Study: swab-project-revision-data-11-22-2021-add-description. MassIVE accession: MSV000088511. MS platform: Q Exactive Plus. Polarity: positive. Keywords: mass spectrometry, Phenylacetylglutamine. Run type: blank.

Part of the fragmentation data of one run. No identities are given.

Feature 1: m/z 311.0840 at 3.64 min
MZ | rel. int.
79.0551 | 71
81.0703 | 99
89.9443 | 68
103.9921 | 69
128.9125 | 73
160.1285 | 81
162.7980 | 74
293.1753 | 100

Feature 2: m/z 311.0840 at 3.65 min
MZ | rel. int.
75.8785 | 46
85.9638 | 48
192.8523 | 52
226.8604 | 52
311.0829 | 100

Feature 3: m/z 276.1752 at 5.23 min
MZ | rel. int.
70.0657 | 100
70.9653 | 42
88.0762 | 79
89.0797 | 47
210.0945 | 41
258.2692 | 50

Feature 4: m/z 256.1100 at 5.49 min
MZ | rel. int.
57.0705 | 58
88.0761 | 100

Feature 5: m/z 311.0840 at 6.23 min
MZ | rel. int.
67.0548 | 7
79.0549 | 5
81.0706 | 5
83.0863 | 5
95.0863 | 6
107.0861 | 6
152.0614 | 6
159.8032 | 6
184.0339 | 8
185.0420 | 97
186.0499 | 10
215.0265 | 5
293.2092 | 23
294.0529 | 100

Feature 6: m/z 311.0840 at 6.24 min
MZ | rel. int.
55.0552 | 4
66.9713 | 4
95.0859 | 6
107.0858 | 5
134.1404 | 4
149.0211 | 4
152.0626 | 8
184.0338 | 9
185.0418 | 95
186.0491 | 10
231.1155 | 4
293.2107 | 17
294.0530 | 100
304.3169 | 4
311.0829 | 4

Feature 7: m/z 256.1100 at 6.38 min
MZ | rel. int.
52.0763 | 35
57.0707 | 47
60.0815 | 100
69.0705 | 25
133.8487 | 23

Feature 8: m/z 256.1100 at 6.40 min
MZ | rel. int.
52.9682 | 33
57.0706 | 65
60.0814 | 100

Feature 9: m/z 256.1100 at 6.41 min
MZ | rel. int.
57.0707 | 29
60.0815 | 100
62.0235 | 24
97.1020 | 23
190.8152 | 26
200.0797 | 31

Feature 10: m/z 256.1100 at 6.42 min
MZ | rel. int.
57.0707 | 58
60.0815 | 100
86.0603 | 55
90.0214 | 38
125.8437 | 40
160.9197 | 40

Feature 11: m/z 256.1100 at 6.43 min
MZ | rel. int.
60.0815 | 100
67.8905 | 55
108.9308 | 52
134.0587 | 53
153.2026 | 65

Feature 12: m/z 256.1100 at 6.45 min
MZ | rel. int.
59.0160 | 38
60.0815 | 100

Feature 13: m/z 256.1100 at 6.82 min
MZ | rel. int.
57.0707 | 100
71.0860 | 45
86.9879 | 27
91.1110 | 29
204.0036 | 30

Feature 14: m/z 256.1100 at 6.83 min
MZ | rel. int.
57.0707 | 100
66.9669 | 16
71.0861 | 60
85.1018 | 19
223.7918 | 18
256.1094 | 23

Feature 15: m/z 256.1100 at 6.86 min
MZ | rel. int.
57.0706 | 100
61.8931 | 10
71.0862 | 54
83.0863 | 11
85.1019 | 27
200.0788 | 19
220.8103 | 10
238.7882 | 12

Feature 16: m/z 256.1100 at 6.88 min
MZ | rel. int.
53.0621 | 13
57.0706 | 100
64.9437 | 13
71.0861 | 47
85.1012 | 16
175.0612 | 12
256.1088 | 15

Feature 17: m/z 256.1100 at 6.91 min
MZ | rel. int.
57.0706 | 100
71.0862 | 29

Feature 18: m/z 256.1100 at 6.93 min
MZ | rel. int.
57.0706 | 100
71.0861 | 23
104.9809 | 18
200.0797 | 27

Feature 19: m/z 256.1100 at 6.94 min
MZ | rel. int.
57.0706 | 100
71.0862 | 63
81.0707 | 28
86.0970 | 28
87.9290 | 27
146.9873 | 31

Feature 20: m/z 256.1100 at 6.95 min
MZ | rel. int.
57.0706 | 100
71.0862 | 39
82.0659 | 23
97.1073 | 21
102.9096 | 21
200.0788 | 23

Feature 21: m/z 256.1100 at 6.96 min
MZ | rel. int.
57.0707 | 100
71.0861 | 42
84.9291 | 25
85.1018 | 31
200.0789 | 36
239.2830 | 25

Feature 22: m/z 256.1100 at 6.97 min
MZ | rel. int.
53.0069 | 27
57.0706 | 100
71.0862 | 47
200.0783 | 43

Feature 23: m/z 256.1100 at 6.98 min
MZ | rel. int.
57.0707 | 100
65.0264 | 50
71.0862 | 93
85.1018 | 63
134.0294 | 46
148.9207 | 48
200.0785 | 94

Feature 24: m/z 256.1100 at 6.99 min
MZ | rel. int.
57.0706 | 100
70.0660 | 30
71.0861 | 55
77.9842 | 27
189.9709 | 31
232.0282 | 29
234.0742 | 33

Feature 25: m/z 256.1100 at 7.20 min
MZ | rel. int.
69.0707 | 68
72.0292 | 60
126.0758 | 70
167.0868 | 71
200.0780 | 100

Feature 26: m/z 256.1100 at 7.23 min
MZ | rel. int.
57.0706 | 100
59.9471 | 48
71.0411 | 50
71.0863 | 79

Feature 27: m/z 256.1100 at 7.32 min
MZ | rel. int.
57.0707 | 100
66.0184 | 55
85.9464 | 67
88.0761 | 64
159.8791 | 69
200.0776 | 68

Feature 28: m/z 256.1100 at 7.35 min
MZ | rel. int.
85.9992 | 98
95.0856 | 97
137.0236 | 100
142.9356 | 90

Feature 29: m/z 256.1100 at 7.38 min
MZ | rel. int.
53.9174 | 59
57.0707 | 72
65.0386 | 72
85.8786 | 63
85.9750 | 72
200.0786 | 100

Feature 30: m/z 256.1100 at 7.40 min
MZ | rel. int.
84.0732 | 35
116.1074 | 39
200.0781 | 100
246.9062 | 42

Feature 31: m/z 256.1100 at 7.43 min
MZ | rel. int.
50.9523 | 57
57.0705 | 100
70.0083 | 66
135.8803 | 82
170.1128 | 72
184.8443 | 66
200.0786 | 93

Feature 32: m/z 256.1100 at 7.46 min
MZ | rel. int.
66.9531 | 41
67.0547 | 55
85.9940 | 45
136.9905 | 55
200.0787 | 100
238.8672 | 45

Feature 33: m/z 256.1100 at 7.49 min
MZ | rel. int.
52.9415 | 57
197.1977 | 60
200.0798 | 100

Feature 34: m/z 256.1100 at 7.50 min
MZ | rel. int.
50.9581 | 100
61.8854 | 90
67.0213 | 98

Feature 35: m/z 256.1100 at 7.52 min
MZ | rel. int.
57.0707 | 85
65.9234 | 48
200.0778 | 100
213.0212 | 66

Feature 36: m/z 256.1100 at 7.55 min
MZ | rel. int.
55.9141 | 55
67.0546 | 60
67.9935 | 51
69.0704 | 79
200.0787 | 100

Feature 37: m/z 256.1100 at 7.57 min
MZ | rel. int.
58.9516 | 51
115.0606 | 57
200.0779 | 100
228.0737 | 71

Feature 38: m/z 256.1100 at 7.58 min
MZ | rel. int.
64.9944 | 57
102.0919 | 76
200.0786 | 100

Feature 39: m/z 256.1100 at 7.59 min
MZ | rel. int.
57.0705 | 100
78.0004 | 66
79.9655 | 66
88.9647 | 62
212.2292 | 92
256.1089 | 77

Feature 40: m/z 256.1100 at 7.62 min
MZ | rel. int.
55.9815 | 62
69.0705 | 63
166.1359 | 61
168.8574 | 74
196.1086 | 63
200.0787 | 100
251.1179 | 57

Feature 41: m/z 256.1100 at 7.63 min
MZ | rel. int.
54.9552 | 61
57.0705 | 100
95.0860 | 78
200.0781 | 90

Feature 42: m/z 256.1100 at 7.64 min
MZ | rel. int.
57.0707 | 100
70.0905 | 69
88.0757 | 89
133.9182 | 74
156.8678 | 77
186.2178 | 75
200.0794 | 77

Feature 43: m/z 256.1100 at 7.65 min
MZ | rel. int.
68.0663 | 38
166.1187 | 39
200.0789 | 100
201.0166 | 46

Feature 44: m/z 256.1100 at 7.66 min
MZ | rel. int.
138.0270 | 88
171.0016 | 70
200.0791 | 97
228.0736 | 100

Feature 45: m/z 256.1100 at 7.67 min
MZ | rel. int.
57.0708 | 35
149.0524 | 37
200.0784 | 100
256.1089 | 49

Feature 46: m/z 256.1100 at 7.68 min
MZ | rel. int.
200.0787 | 100

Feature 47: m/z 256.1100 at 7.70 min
MZ | rel. int.
71.8982 | 51
137.0238 | 50
146.8203 | 45
200.0790 | 100

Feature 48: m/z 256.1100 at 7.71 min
MZ | rel. int.
130.1063 | 47
200.0795 | 100
228.0730 | 60

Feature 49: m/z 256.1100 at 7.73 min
MZ | rel. int.
57.0704 | 94
63.9458 | 87
112.9675 | 93
138.0268 | 100
183.1787 | 91
250.8533 | 88

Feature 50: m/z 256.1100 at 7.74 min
MZ | rel. int.
78.9650 | 57
200.0788 | 100
223.1155 | 62
228.0729 | 74
238.7517 | 86

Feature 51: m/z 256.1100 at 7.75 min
MZ | rel. int.
57.0708 | 100
81.9556 | 68
182.0679 | 67
200.0798 | 79
228.0736 | 83

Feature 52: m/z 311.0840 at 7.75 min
MZ | rel. int.
57.0707 | 100
66.9576 | 28
67.0549 | 41
69.0706 | 51
73.0291 | 30
79.9229 | 26
95.0861 | 39
156.0765 | 38
193.1918 | 30
308.8432 | 26

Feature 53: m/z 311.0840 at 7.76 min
MZ | rel. int.
55.0550 | 30
57.0706 | 100
67.0550 | 28
69.0705 | 40
71.0862 | 71
81.0705 | 70
83.0862 | 29
85.1016 | 45
85.9949 | 32
95.0858 | 52
108.0446 | 25
109.1016 | 27
136.8305 | 26
142.0637 | 27
238.8643 | 29

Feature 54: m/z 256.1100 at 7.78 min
MZ | rel. int.
69.0461 | 64
85.9340 | 79
99.9575 | 72
192.2487 | 65
200.0767 | 100
218.2221 | 65

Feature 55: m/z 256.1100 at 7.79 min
MZ | rel. int.
68.0627 | 47
138.0262 | 68
200.0779 | 100
224.8649 | 58
228.0733 | 51

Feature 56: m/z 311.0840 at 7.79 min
MZ | rel. int.
57.0706 | 100
64.9460 | 29
67.0551 | 44
69.0708 | 40
71.0863 | 85
81.0705 | 43
83.0861 | 41
95.0859 | 67

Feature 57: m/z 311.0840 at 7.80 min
MZ | rel. int.
50.0416 | 31
57.0707 | 100
62.9131 | 31
67.0548 | 39
69.0704 | 55
71.0860 | 56
81.0702 | 40
95.0860 | 77
109.1009 | 38
311.0814 | 49

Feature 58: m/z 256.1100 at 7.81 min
MZ | rel. int.
54.0804 | 32
55.0549 | 39
57.0706 | 87
88.0762 | 100
164.9308 | 38
200.0778 | 87
228.0742 | 41

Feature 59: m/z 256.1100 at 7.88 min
MZ | rel. int.
55.0548 | 26
57.0706 | 70
74.0606 | 31
81.0705 | 35
88.0761 | 100
102.0914 | 40
200.0779 | 65

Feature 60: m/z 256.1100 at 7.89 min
MZ | rel. int.
55.0187 | 45
57.0706 | 80
67.0548 | 50
69.9309 | 51
83.0863 | 51
88.0762 | 100
102.0914 | 66
109.8725 | 57
200.0789 | 96

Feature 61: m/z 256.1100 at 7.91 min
MZ | rel. int.
57.0706 | 100
68.9738 | 25
88.0763 | 41
102.0914 | 43
103.0156 | 29
137.0233 | 36
159.9832 | 32
200.0795 | 56
228.0742 | 55

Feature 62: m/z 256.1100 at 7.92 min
MZ | rel. int.
57.0708 | 59
74.0605 | 50
88.0763 | 100
95.0864 | 52
102.0919 | 55
137.0231 | 48
159.8270 | 43
181.9890 | 44
200.0793 | 86

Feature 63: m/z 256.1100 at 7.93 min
MZ | rel. int.
57.0705 | 100
71.0861 | 48
71.9239 | 31
86.0469 | 39
88.0761 | 76
200.0793 | 69

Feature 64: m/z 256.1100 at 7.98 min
MZ | rel. int.
56.9657 | 53
57.0706 | 97
68.0584 | 38
71.0862 | 67
81.0704 | 45
95.0860 | 67
109.1021 | 34
131.0014 | 44
137.0234 | 40
149.0125 | 64
190.0013 | 100
195.2308 | 33
200.0786 | 50
202.7658 | 34
215.1357 | 77
228.0741 | 47

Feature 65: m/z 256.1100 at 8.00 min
MZ | rel. int.
57.0706 | 77
71.0863 | 57
88.0765 | 66
95.0859 | 65
159.8238 | 55
171.0489 | 57
200.0782 | 100
228.0737 | 68
239.0844 | 50

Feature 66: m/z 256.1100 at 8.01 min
MZ | rel. int.
57.0708 | 76
130.0726 | 72
138.0260 | 100
200.0785 | 80

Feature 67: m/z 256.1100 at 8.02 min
MZ | rel. int.
57.0707 | 85
88.0764 | 100
116.0661 | 80
137.0233 | 89
143.8456 | 73
200.0789 | 87
201.0824 | 86
228.0759 | 81

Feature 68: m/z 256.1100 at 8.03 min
MZ | rel. int.
57.0704 | 100
66.0300 | 48
128.9000 | 40
200.0787 | 62

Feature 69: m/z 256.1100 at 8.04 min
MZ | rel. int.
54.9811 | 51
57.0116 | 47
57.0708 | 51
67.9382 | 47
83.0954 | 50
111.9580 | 69
138.0270 | 52
200.0794 | 100
233.0316 | 60
237.0113 | 54

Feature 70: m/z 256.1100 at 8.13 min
MZ | rel. int.
71.0862 | 54
97.8863 | 45
174.1988 | 59
200.0788 | 100
238.7508 | 56

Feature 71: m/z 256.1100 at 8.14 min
MZ | rel. int.
57.0707 | 67
91.0547 | 79
124.9963 | 63
137.0222 | 64
143.9990 | 73
147.1731 | 69
171.8121 | 65
199.8807 | 68
200.0792 | 100

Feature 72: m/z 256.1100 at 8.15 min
MZ | rel. int.
66.0954 | 53
76.9164 | 59
88.0765 | 68
118.0655 | 60
200.0791 | 100
205.9440 | 57
228.0736 | 53

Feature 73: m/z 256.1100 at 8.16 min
MZ | rel. int.
69.0261 | 55
89.0603 | 44
101.8559 | 50
200.0788 | 100
238.0571 | 70

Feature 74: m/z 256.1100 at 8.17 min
MZ | rel. int.
57.0705 | 70
138.0263 | 60
139.9272 | 52
200.0783 | 100
